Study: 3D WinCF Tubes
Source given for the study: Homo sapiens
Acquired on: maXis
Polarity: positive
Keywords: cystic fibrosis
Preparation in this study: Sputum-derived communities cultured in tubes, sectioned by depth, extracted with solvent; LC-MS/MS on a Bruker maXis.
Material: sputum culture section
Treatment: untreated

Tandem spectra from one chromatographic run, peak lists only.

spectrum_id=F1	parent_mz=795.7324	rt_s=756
260.1648 | 1000
560.5040 | 248
261.1678 | 141
258.1530 | 117
561.5027 | 114
288.1923 | 76
659.5959 | 54
737.5583 | 51
87.9778 | 51
286.1794 | 51
736.5216 | 47
257.1868 | 46
258.0075 | 44
259.1531 | 44
117.0886 | 42
$$$$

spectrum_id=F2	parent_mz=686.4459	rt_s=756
560.5015 | 1000
561.5079 | 165
653.7938 | 123
684.5991 | 123
361.2119 | 116
292.1021 | 109
284.2867 | 107
562.5137 | 107
323.2573 | 105
425.3153 | 105
339.2876 | 104
549.4816 | 102
260.1729 | 97
199.1240 | 91
561.6400 | 90
230.9756 | 88
627.4513 | 86
221.1343 | 84
602.5431 | 83
370.3513 | 79
376.0655 | 79
454.2970 | 79
436.1986 | 77
560.5993 | 76
647.0613 | 76
684.5154 | 76
220.9274 | 74
367.3620 | 74
$$$$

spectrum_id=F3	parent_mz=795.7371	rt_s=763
260.1649 | 1000
288.1926 | 319
261.1644 | 245
258.1474 | 155
286.1834 | 118
261.1972 | 112
289.1980 | 112
542.4874 | 96
725.5364 | 94
171.9363 | 83
262.1716 | 82
791.4777 | 78
251.1313 | 71
226.9469 | 69
254.1487 | 69
283.2558 | 67
134.0899 | 66
290.1649 | 66
315.0405 | 64
243.9258 | 61
384.7350 | 61
190.0187 | 60
424.9717 | 59
792.4888 | 58
294.9464 | 57
235.1791 | 55
185.1295 | 54
561.5056 | 54
$$$$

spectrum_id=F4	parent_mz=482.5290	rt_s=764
482.5315 | 1000
480.5491 | 392
254.2834 | 339
226.2498 | 189
286.3044 | 166
210.0472 | 116
464.5168 | 116
167.1117 | 102
284.2967 | 102
113.1134 | 95
282.3172 | 93
190.0241 | 84
283.3139 | 84
255.3093 | 82
199.9888 | 79
316.9692 | 79
480.1435 | 79
480.7318 | 79
204.9187 | 78
254.0531 | 78
380.4301 | 78
399.6893 | 78
227.2625 | 76
259.2726 | 75
196.0475 | 73
230.2572 | 73
231.2506 | 73
229.1393 | 72
$$$$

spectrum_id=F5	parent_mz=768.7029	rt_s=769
260.1639 | 1000
195.0003 | 207
261.1676 | 176
258.1490 | 89
262.1694 | 85
575.5004 | 84
766.4692 | 80
765.4655 | 72
259.1516 | 67
260.3108 | 65
341.3037 | 59
97.0123 | 52
245.9849 | 51
313.2747 | 51
335.2209 | 51
120.9640 | 50
644.5288 | 48
226.9492 | 47
167.9763 | 47
101.0725 | 46
618.4908 | 46
55.0298 | 45
116.9015 | 44
220.9451 | 43
292.2312 | 43
509.9997 | 43
164.0067 | 42
196.8667 | 42
$$$$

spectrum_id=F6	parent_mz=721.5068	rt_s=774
685.4340 | 1000
495.2541 | 172
577.5175 | 135
551.3373 | 110
686.4259 | 110
608.3892 | 102
482.5257 | 92
594.3744 | 92
607.3884 | 87
173.0302 | 83
664.4583 | 83
551.3198 | 82
184.0711 | 80
666.4840 | 78
99.0752 | 73
718.6865 | 73
496.2665 | 72
139.1362 | 70
719.6034 | 70
297.2758 | 68
686.8230 | 68
606.5553 | 67
87.0482 | 65
112.1222 | 65
213.1151 | 65
216.9218 | 65
542.4967 | 65
423.3586 | 64
$$$$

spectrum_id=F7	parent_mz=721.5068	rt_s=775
685.4376 | 1000
551.3257 | 207
663.4593 | 130
607.3859 | 129
496.2567 | 81
256.2315 | 80
241.1733 | 78
608.3867 | 76
666.4865 | 76
718.8069 | 73
686.4418 | 72
495.2686 | 66
156.1031 | 65
185.0752 | 65
650.4490 | 64
184.0733 | 61
363.9754 | 61
552.3281 | 61
309.2909 | 59
423.3623 | 59
217.1442 | 58
210.1017 | 57
247.2056 | 57
356.1786 | 57
497.2729 | 57
718.6432 | 57
336.1389 | 56
430.1255 | 56
$$$$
